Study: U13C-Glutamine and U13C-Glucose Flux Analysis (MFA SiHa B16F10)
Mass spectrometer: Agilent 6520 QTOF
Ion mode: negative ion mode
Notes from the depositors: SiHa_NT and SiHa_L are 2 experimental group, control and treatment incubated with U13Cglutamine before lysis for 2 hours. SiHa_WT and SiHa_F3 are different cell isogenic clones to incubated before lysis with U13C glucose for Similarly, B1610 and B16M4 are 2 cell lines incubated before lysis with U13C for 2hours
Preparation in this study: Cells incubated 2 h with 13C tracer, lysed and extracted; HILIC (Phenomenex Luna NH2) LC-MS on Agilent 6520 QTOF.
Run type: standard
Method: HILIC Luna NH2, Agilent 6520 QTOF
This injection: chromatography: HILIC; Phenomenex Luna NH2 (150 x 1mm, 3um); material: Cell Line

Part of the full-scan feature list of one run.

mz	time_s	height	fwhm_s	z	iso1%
277.122	233	1.1e3	6	-	-
242.078	235	2.2e3	22	-	-
233.046	235	1.4e3	6	-	-
281.248	237	1.8e3	20	-	-
89.025	238	1.6e3	45	-	-
443.140	241	1.7e3	9	-	-
443.132	242	1.9e3	57	-	-
409.239	242	1.4e3	13	-	-
263.104	242	1.2e3	26	-	-
304.064	243	1.0e3	39	-	-
481.317	243	1.0e3	13	-	-
465.160	244	1.9e3	20	-	-
467.306	244	1.4e3	17	-	-
235.182	244	9.6e2	32	-	-
276.102	245	9.7e2	11	-	-
367.357	245	9.6e2	34	-	-
349.085	245	9.4e2	14	-	-
297.246	247	1.1e3	20	-	-
353.137	247	1.0e3	7	-	-
242.084	247	9.8e2	19	-	-
377.187	247	9.6e2	37	-	-
225.078	248	1.1e3	7	-	-
143.108	248	1.1e3	72	-	-
339.034	248	9.3e2	27	-	-
409.232	250	1.3e3	7	-	-
958.973	250	9.6e2	64	-	-
288.071	251	1.1e3	7	-	-
332.270	253	1.3e3	66	-	-
220.065	253	1.3e3	115	-	-
345.090	254	1.6e3	15	-	-
273.099	254	1.2e3	54	-	-
234.081	254	9.9e2	8	-	-
409.224	255	1.6e3	17	-	-
289.118	255	1.4e3	11	-	-
277.115	255	1.4e3	6	-	-
234.077	255	1.2e3	46	-	-
314.221	256	2.2e3	18	-	-
442.134	256	1.2e3	16	-	-
406.161	257	1.7e3	90	-	-
367.243	257	1.3e3	41	-	-
272.103	259	1.9e3	11	-	-
174.958	260	1.8e3	10	-	-
194.906	260	1.1e3	23	-	-
228.205	260	1.1e3	23	-	-
212.076	260	1.1e3	9	-	-
263.104	261	1.2e3	21	-	-
599.229	261	1.1e3	17	-	-
277.120	262	1.2e3	12	-	-
290.063	262	1.2e3	12	-	-
409.217	264	1.7e3	11	-	-
465.158	265	1.6e3	17	-	-
194.935	265	9.4e2	9	-	-
225.080	266	1.7e3	100	-	-
277.123	266	1.4e3	19	-	-
313.036	268	1.1e3	8	-	-
276.101	270	1.0e3	6	-	-
288.073	270	1.0e3	8	-	-
395.189	273	1.4e3	22	-	-
318.148	274	1.5e3	162	-	-
248.044	274	1.3e3	14	-	-
290.066	275	1.4e3	6	-	-
393.289	275	9.9e2	86	-	-
288.068	277	1.3e3	33	-	-
291.103	278	2.0e3	12	1	28
312.988	278	1.3e3	34	-	-
599.235	281	1.1e3	53	-	-
227.200	281	9.4e2	26	-	-
290.062	282	1.3e3	7	-	-
156.949	282	1.1e3	8	-	-
263.050	283	1.1e3	15	-	-
367.243	285	1.5e3	38	-	-
351.097	285	1.4e3	27	-	-
277.119	285	1.3e3	19	-	-
225.078	286	1.4e3	11	-	-
258.922	286	1.2e3	68	-	-
391.009	287	1.3e3	8	-	-
442.138	287	1.2e3	112	-	-
409.240	288	1.3e3	9	-	-
288.072	289	1.3e3	16	-	-
293.175	289	1.3e3	19	-	-
304.064	289	1.2e3	30	-	-
233.049	290	1.4e3	8	-	-
273.096	291	9.9e2	10	-	-
361.189	291	9.8e2	12	-	-
334.142	292	1.6e3	14	-	-
465.160	292	1.6e3	12	-	-
262.070	292	1.1e3	14	-	-
263.102	293	1.2e3	38	-	-
409.232	294	1.2e3	8	-	-
235.182	294	9.9e2	29	-	-
141.017	295	1.1e3	17	-	-
291.100	296	2.0e3	17	-	-
443.130	296	1.6e3	84	-	-
391.014	296	1.0e3	9	-	-
237.089	296	1.0e3	12	-	-
233.925	297	1.0e3	81	-	-
327.029	298	1.6e3	69	-	-
194.912	298	1.3e3	13	-	-
319.143	298	1.0e3	53	-	-
138.021	298	9.3e2	13	-	-
